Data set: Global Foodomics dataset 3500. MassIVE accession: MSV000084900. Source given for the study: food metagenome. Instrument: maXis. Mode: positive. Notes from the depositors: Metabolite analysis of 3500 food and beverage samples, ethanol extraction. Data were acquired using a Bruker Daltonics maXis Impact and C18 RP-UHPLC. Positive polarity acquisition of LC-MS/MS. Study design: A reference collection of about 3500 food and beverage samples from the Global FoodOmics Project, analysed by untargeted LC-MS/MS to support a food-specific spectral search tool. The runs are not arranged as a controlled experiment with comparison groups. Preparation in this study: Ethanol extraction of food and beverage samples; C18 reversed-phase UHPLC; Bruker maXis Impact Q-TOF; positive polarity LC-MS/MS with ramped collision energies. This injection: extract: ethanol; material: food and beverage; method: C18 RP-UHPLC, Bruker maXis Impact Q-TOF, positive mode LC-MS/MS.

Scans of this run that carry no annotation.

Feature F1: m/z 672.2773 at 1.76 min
355.1447 4
472.1574 7
524.2575 4
554.2552 9
572.2596 13
573.2609 6
670.2713 5
672.2756 100

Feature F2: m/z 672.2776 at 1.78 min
328.1140 5
472.1597 8
554.2440 6
572.2589 6
670.2846 12
672.2745 100

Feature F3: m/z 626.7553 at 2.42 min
395.9784 4
479.9945 5
490.1965 4
541.0054 12
542.0071 10
559.0195 7
560.0250 5
622.0344 7
623.0314 59
624.0360 100
625.0323 12

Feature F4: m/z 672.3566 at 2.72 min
86.0969 6
129.1038 15
187.1448 5
191.1021 19
195.1147 5
197.1267 6
215.1387 17
222.1210 13
223.1262 7
240.1336 38
286.1411 5
323.1728 9
341.1820 14
344.1851 7
351.1646 42
352.1751 10
369.1770 83
370.1754 13
452.2125 12
454.2631 33
455.2701 8
464.2494 6
470.2242 7
482.2608 46
483.2665 18
537.3065 8
555.3131 11
565.2972 8
566.2960 7
583.3167 25
584.3212 6
672.3571 100

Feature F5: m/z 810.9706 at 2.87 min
111.0437 4
126.0535 19
128.0703 30
129.0731 3
138.0542 53
146.0797 10
168.0652 20
170.0809 83
171.0841 10
186.0746 4
188.0915 100
189.0956 9
200.0537 8
204.0854 12
206.1004 4
218.0657 25
219.0669 3
236.0767 8
387.1387 5
405.1508 15
421.1437 19
422.1461 4
423.1586 6
608.2285 23
609.2334 7

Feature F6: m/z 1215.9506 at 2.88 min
126.0534 4
128.0703 7
138.0549 23
146.0791 7
168.0670 20
170.0799 53
171.0856 5
186.0858 4
188.0918 100
189.0945 7
200.0586 5
204.0865 21
218.0635 19
236.0784 4
387.1324 5
391.1700 6
405.1477 23
406.1540 7
421.1460 31
423.1589 13
424.1578 4
608.2307 75
609.2292 20
610.2325 7
795.3127 8
811.3035 5
1028.3644 7
1029.3650 4

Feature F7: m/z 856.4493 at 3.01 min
86.0992 1
175.1181 8
185.0944 1
242.1494 1
290.1478 1
326.1700 4
327.1685 1
401.1748 2
402.1742 1
418.2101 1
439.2516 1
514.2636 1
741.4222 26
742.4236 11
743.4277 3
839.4215 2
856.4495 100

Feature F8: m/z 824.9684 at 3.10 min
126.0535 14
128.0697 18
138.0536 39
146.0811 10
150.0536 16
168.0656 19
169.0677 5
170.0801 75
171.0815 8
182.0461 6
186.0752 7
188.0905 100
189.0929 9
200.0542 10
204.0867 12
210.0738 8
218.0632 16
228.0847 4
236.0723 6
405.1458 15
406.1557 5
421.1444 21
422.1381 6
423.1570 8
463.1558 7
608.2214 20
650.2247 7

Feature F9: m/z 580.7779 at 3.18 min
70.0655 17
84.0799 11
98.0596 10
129.1011 34
130.0844 26
136.0745 61
147.1101 42
185.0900 27
195.1083 8
209.0877 7
213.0844 57
214.0885 9
215.0990 10
227.1031 8
229.0904 15
284.1510 8
310.1346 30
310.1709 70
311.1752 14
312.1503 15
326.1664 10
328.1562 16
341.2113 8
369.1730 9
381.2096 15
409.2040 14
425.1971 17
426.1600 9
438.2659 8
443.1825 13
523.2444 10
524.2538 11
532.2499 21
532.7562 12
540.2327 14
580.7761 100

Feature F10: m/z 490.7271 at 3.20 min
70.0650 4
84.0439 7
84.0818 4
102.0536 19
119.0473 4
129.0644 5
129.1011 20
130.0850 8
136.0741 100
137.0783 12
147.1112 15
167.0791 13
169.0928 5
185.0898 14
195.0727 12
201.1221 13
213.0845 66
214.0865 7
216.1318 9
229.1163 4
231.0961 29
232.0979 4
234.1423 30
235.1448 4
241.0784 8
247.1047 6
259.0883 10
265.1142 5
280.1588 6
298.1784 4
326.1679 16
327.1732 4
347.2251 17
376.1479 11
413.1975 7
462.2502 13

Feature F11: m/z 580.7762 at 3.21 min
70.0658 4
86.0965 33
125.0703 3
129.1024 3
130.0483 10
147.0748 38
167.0801 3
171.0744 7
183.1480 10
185.0902 49
195.0748 3
196.0580 19
199.1771 7
211.1412 8
213.0845 100
260.1578 42
280.1612 3
298.1725 12
308.1560 11
326.1676 90
334.2076 3
411.2540 5
439.2491 18
470.2932 3

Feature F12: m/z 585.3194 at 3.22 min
70.0655 4
86.0963 35
125.0696 4
130.0485 13
147.0750 46
148.0783 3
167.0794 4
171.0747 9
183.1477 12
185.0902 56
186.0937 5
196.0586 22
199.1787 6
211.1420 10
213.0850 100
214.0873 9
243.1326 4
260.1579 45
261.1605 5
266.1480 4
280.1631 3
298.1729 12
308.1571 10
326.1684 98
327.1712 18
334.2094 3
411.2582 6
439.2515 20
440.2524 5
585.3194 11

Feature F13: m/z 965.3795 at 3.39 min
212.1016 8
213.0900 4
231.0601 6
279.0977 6
296.1255 9
297.1243 3
327.0896 5
328.1218 5
330.1288 13
344.1499 4
345.1042 14
369.1749 3
376.1508 9
377.1507 4
393.1751 100
394.1784 21
430.1898 10
440.1756 4
443.2083 4
458.1889 4
508.1993 22
509.2047 5
519.2386 9
555.1973 5
573.2142 16
574.2093 3
672.3075 3
784.2888 4
947.3677 3
948.3459 4
965.3770 37

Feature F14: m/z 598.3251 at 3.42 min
70.0666 9
86.0964 4
116.0700 41
129.1009 5
136.0745 5
141.1016 44
142.1043 4
167.1150 4
169.0960 100
170.0990 7
187.1068 16
222.1232 9
240.1330 27
266.1489 25
267.1491 5
284.1592 35
285.1600 5
309.1909 12
337.1860 83
338.1891 15
372.7054 5
380.2285 9
408.2229 29
409.2241 7
421.2312 9
421.7310 4
434.2386 11
451.2596 6
452.2496 5
456.7445 4
477.2795 10
505.2746 27
506.2772 10
548.3199 5
576.3105 29
577.3136 10

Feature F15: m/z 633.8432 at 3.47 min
70.0662 15
116.0706 32
120.0800 5
129.1022 18
141.1014 56
169.0969 100
170.0991 12
187.1070 17
195.1119 7
199.1064 11
227.1006 6
240.1331 39
266.1498 30
283.1759 12
284.1583 43
309.1898 17
311.1702 14
337.1862 80
338.1887 22
363.2005 5
408.2225 17
434.2382 12
451.2616 7
452.2502 10
477.2782 10
479.2618 12
505.2748 33
506.2783 10
509.2314 5
509.7354 6
543.2704 6
575.7460 17
576.2502 13
576.3131 11
620.3410 6
632.2891 8

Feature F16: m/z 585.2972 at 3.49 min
72.0825 10
86.0977 15
110.0724 20
129.1035 6
143.1185 100
144.1214 8
156.0777 75
157.0829 6
171.1139 72
172.1187 7
185.1661 24
195.0896 4
201.1244 6
203.0671 6
213.1611 12
225.1604 10
229.1190 8
230.0784 5
239.1144 20
257.1256 77
258.1294 11
260.0878 5
270.1818 40
271.1866 6
317.1105 7
328.1891 6
356.1953 5
388.1855 5
413.2158 15
414.1286 4
416.1791 5
432.1396 9
485.2023 4
503.2126 4
528.2448 6
531.2024 4

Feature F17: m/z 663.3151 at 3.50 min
136.0753 7
145.0617 17
155.0824 16
158.0924 5
175.1190 26
185.0940 10
187.1085 10
202.0832 16
205.1001 6
231.0631 8
233.0967 6
242.1145 9
257.1278 7
268.1689 7
273.1213 7
275.1382 7
285.1198 15
290.1496 5
303.1298 9
323.1357 6
341.1483 9
344.1594 6
351.1349 5
361.1852 11
362.1032 6
368.1585 13
386.1675 19
404.1775 9
459.2204 7
499.1968 6
517.2097 12
531.2910 14
611.3173 9
628.3444 100
629.3467 35
630.3516 9

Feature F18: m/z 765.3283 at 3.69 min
70.0659 3
129.1003 3
136.0750 20
185.0914 9
195.0786 3
213.0863 27
214.0885 5
229.1177 3
231.0959 14
241.0798 6
247.1274 6
259.0913 28
298.1710 3
326.1702 4
344.1815 100
345.1826 20
346.1855 3
376.1519 6
411.2279 4
418.1625 3
422.1549 5
507.2426 21
508.2506 6
762.4041 3
765.3290 7

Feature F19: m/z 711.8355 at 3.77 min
86.0962 28
102.0537 10
129.1014 29
136.0735 15
165.0512 14
181.0592 10
182.0803 40
193.0960 13
199.0708 21
200.1367 16
215.1332 8
216.0963 20
217.1336 8
226.0814 48
226.1136 12
239.1008 50
243.1394 20
244.0908 100
245.0927 9
245.1275 7
294.1439 14
311.1714 17
312.1555 13
339.1640 22
341.1413 7
345.1045 7
352.1889 7
357.1765 14
456.1707 12
473.2009 11
569.2659 8
586.2773 10
593.3643 10
638.2973 9
697.3092 8
711.8374 14

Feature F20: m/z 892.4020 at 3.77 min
175.1161 6
184.0688 10
186.1230 3
201.0963 8
212.0656 17
214.1150 3
229.0908 100
230.0950 10
283.1363 4
290.1418 5
300.1620 10
311.1350 8
328.1584 79
329.1613 17
361.1808 14
366.1724 4
431.1926 3
442.1727 3
459.1995 11
531.2869 4
546.2318 4
628.3387 49
629.3386 14
630.3413 3
631.2967 4
761.3160 4
791.3987 17
792.4012 6
883.8923 3
884.3968 4
892.4024 22

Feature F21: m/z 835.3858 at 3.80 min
104.0526 7
141.1028 10
156.0786 5
159.0748 5
169.0945 10
175.1180 18
186.1231 100
187.1436 16
213.1109 6
214.1168 63
215.1008 6
215.1214 7
290.1411 9
310.2124 6
330.1715 8
345.1603 21
361.1841 9
407.2036 9
432.1917 13
439.2080 8
445.1898 19
516.2677 8
526.2501 8
544.2592 9
545.2641 6
602.3193 8
628.3380 55
629.3455 17
647.2827 5
657.3365 6
663.3137 6
729.3278 12
791.4109 12
792.3752 8
792.4044 10
835.3918 11

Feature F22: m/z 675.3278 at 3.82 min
70.0663 10
86.0969 5
120.0809 99
121.0850 11
129.0652 4
129.1019 6
136.0758 5
141.1012 4
157.0961 4
173.1300 6
187.1445 5
191.1173 38
192.1212 8
201.1242 5
203.1019 100
204.1058 7
212.1443 5
213.0859 9
217.1339 6
219.1126 24
237.1318 6
244.0913 4
245.1286 6
254.1594 4
276.1324 4
288.0854 5
308.1688 12
350.1710 16
359.1188 5
391.1649 4
407.2378 6
500.7416 6
501.2453 4
506.1928 5
574.2767 4
614.3823 4

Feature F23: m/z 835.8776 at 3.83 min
104.0528 21
120.0796 5
155.0820 6
175.1185 22
187.1071 76
188.1087 9
191.0837 7
215.1019 72
216.1059 8
219.0808 8
233.1642 9
258.0887 6
318.1831 6
346.1407 22
347.1452 5
361.1833 20
368.1584 5
386.1657 6
433.1763 10
434.1746 5
517.2086 7
611.3195 5
628.3412 100
629.3430 28
630.3446 7
648.2606 6
663.3080 8
728.8354 5
729.3337 7
731.3083 6
749.3258 5
791.4031 36
792.4113 16
827.3741 6
827.8720 5
835.8782 11

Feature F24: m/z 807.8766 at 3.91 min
84.0821 11
104.0533 20
120.0805 29
129.1010 45
197.1262 6
201.0870 11
206.0992 17
212.1027 9
227.0669 7
230.1168 10
244.0926 15
251.1220 100
252.1249 22
258.1106 10
263.1011 9
276.1692 16
279.1167 34
345.1428 13
347.1926 40
348.1965 11
371.1991 7
394.1429 20
411.1718 11
474.1990 8
494.2576 15
522.2101 9
586.2827 10
623.2972 19
624.3039 10
751.3604 24
752.3306 6
763.8555 7
799.3672 7
804.3868 7
805.3989 10
807.8778 34

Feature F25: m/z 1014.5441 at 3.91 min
129.1014 9
226.1540 6
270.1431 3
315.2029 16
316.2028 6
323.1779 4
341.1794 6
356.1411 4
429.2449 7
430.2456 4
458.2663 4
494.2018 4
529.3013 14
530.3042 7
622.3594 4
635.3174 5
639.3839 7
640.3945 4
663.3090 7
755.4034 3
826.4292 4
886.3990 4
928.9924 9
929.4958 7
929.9930 4
1005.5292 4
1014.5449 100

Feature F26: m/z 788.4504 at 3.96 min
86.0978 10
188.1000 21
198.0864 25
216.0981 63
268.1671 23
269.1649 11
286.1763 17
287.1723 25
296.1965 13
297.1563 60
314.2080 20
315.1653 100
316.1681 24
361.2070 10
386.2046 12
399.2613 14
410.2408 11
428.2482 56
451.2325 14
469.2356 19
474.2937 12
511.2851 39
512.2948 14
529.2997 34
530.3164 12
564.3152 14
565.2970 14
582.3223 77
583.3229 25
600.3295 38
601.3411 18
695.4103 15
696.3932 13
713.4191 34
714.4243 11
788.4475 18

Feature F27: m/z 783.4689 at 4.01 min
70.0671 6
86.0977 7
126.0560 7
129.1025 74
183.1489 50
184.1522 6
195.1129 14
199.1802 23
203.1404 10
211.1436 40
212.1476 6
227.1769 15
242.1832 8
294.1809 7
296.1603 11
300.1922 100
301.1931 18
355.2718 14
365.2203 6
375.2064 7
391.2360 13
393.2146 17
423.2226 12
452.3211 8
520.2764 32
521.2859 10
595.3457 14
596.3466 6
597.3336 9
597.8359 8
603.3483 6
648.3674 8
692.3975 41
693.4032 13
739.4416 12
783.4692 24

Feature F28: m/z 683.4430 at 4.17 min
86.0984 4
169.1356 16
183.1520 17
185.1677 3
197.1315 43
198.1342 5
199.1830 6
211.1466 45
212.1499 8
213.1618 4
227.1785 12
253.1318 5
261.1475 10
282.2208 6
310.2167 100
311.2194 16
374.2328 8
395.3063 15
396.3091 5
423.3030 44
424.3059 12
508.3918 5
536.3868 12
537.3931 4
570.3578 16
571.3594 5
683.4433 56

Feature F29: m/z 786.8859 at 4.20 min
72.0834 11
120.0819 20
129.1032 84
136.0786 22
143.1201 100
144.1234 12
171.1143 88
172.1170 18
173.0566 19
217.0829 22
228.1364 28
244.0972 26
245.0795 29
247.1351 12
276.1731 55
277.1783 15
302.1021 22
334.1424 13
343.1674 20
352.1508 14
373.1402 25
374.1262 12
375.2321 95
376.2322 16
391.2097 17
433.2097 12
445.1774 12
463.1829 12
472.2115 12
502.1825 13
522.2972 73
523.3031 24
601.2516 13
621.3677 22
722.4195 21
786.8839 67

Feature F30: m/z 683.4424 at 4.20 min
84.0819 5
86.0979 9
120.0813 13
129.1049 10
136.0771 4
141.1051 4
155.0827 4
169.1359 19
173.1311 5
183.1510 15
197.1303 38
198.1335 7
199.1810 4
200.1439 6
201.1264 4
211.1470 49
212.1499 8
213.1601 4
227.1773 11
244.0904 5
253.1338 4
261.1521 9
282.2216 6
294.1858 8
310.2169 100
311.2202 19
374.2334 9
395.3071 20
396.3011 4
423.3048 49
424.3038 8
536.3909 11
570.3608 16
628.3431 8
676.3419 5
683.4419 57

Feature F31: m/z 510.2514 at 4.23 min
70.0675 8
86.0989 16
88.0408 10
110.0727 100
111.0740 6
120.0824 62
121.0859 6
125.0751 6
129.1029 12
130.0670 6
136.0775 7
156.0778 10
159.0940 6
178.1374 7
185.0933 43
196.0647 15
201.1273 12
213.0863 19
217.1368 15
223.1539 11
227.1177 16
233.1674 14
251.1502 8
255.1152 12
256.1204 8
261.1631 12
283.1105 7
301.1351 10
319.1455 54
320.1431 10
325.1249 7
366.1795 17
376.1909 20
377.1931 7
432.2249 9
451.2641 6

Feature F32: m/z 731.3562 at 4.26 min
102.0571 9
136.0771 9
157.0626 6
171.0788 6
175.1198 21
181.0605 6
185.0562 8
187.1495 5
198.0899 5
199.0718 20
201.1251 11
216.1004 58
217.1013 8
217.1420 5
226.0849 14
227.0706 5
229.1196 14
244.0949 100
245.0817 11
245.0956 11
284.1261 5
287.1385 5
304.1645 5
326.1362 7
343.1641 22
344.1611 11
358.1634 8
360.1631 8
403.2353 25
472.2113 7
518.2614 23
519.2637 8
587.2405 7
631.3475 25
632.3544 6
731.3593 7

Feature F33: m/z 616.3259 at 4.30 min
86.0982 13
120.0811 50
129.1053 38
136.0743 15
143.0776 14
156.1123 12
159.0906 13
175.1240 21
183.1515 30
186.1254 16
201.1250 100
211.1495 25
229.1205 27
235.1341 12
351.9605 11
371.2238 12
371.7325 16
393.9611 16
413.9755 20
415.9775 13
418.2109 11
477.9990 20
531.2997 17
540.0090 68
558.0325 21

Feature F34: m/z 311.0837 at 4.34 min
92.0506 8
108.0454 37
127.0512 4
141.0541 5
154.0626 12
155.0694 8
156.0127 35
156.0781 100
157.0494 3
157.0807 7
173.0596 8
218.0249 8
230.0824 4
245.1054 10
311.0837 16

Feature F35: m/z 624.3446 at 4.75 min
477.9891 4
540.0062 11
558.0154 3
622.0287 100

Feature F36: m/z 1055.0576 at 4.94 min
86.0973 7
183.1494 11
211.1420 18
245.1791 5
298.1733 5
325.1877 6
342.2374 32
343.2444 8
429.2734 14
527.2842 7
625.3968 11
989.0075 8
998.5119 6
1046.5708 7
1055.0551 100

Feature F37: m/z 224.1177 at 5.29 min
115.0558 10
129.0659 8
130.0633 7
142.0641 14
143.0619 11
155.0629 3
156.0792 11
182.0846 5
183.0892 15
209.0935 13
224.1180 100

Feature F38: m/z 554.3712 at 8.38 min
299.1946 9
300.2018 4
554.3710 100

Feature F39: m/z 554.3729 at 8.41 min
554.3723 100

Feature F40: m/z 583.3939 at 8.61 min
558.0151 3
583.3931 100
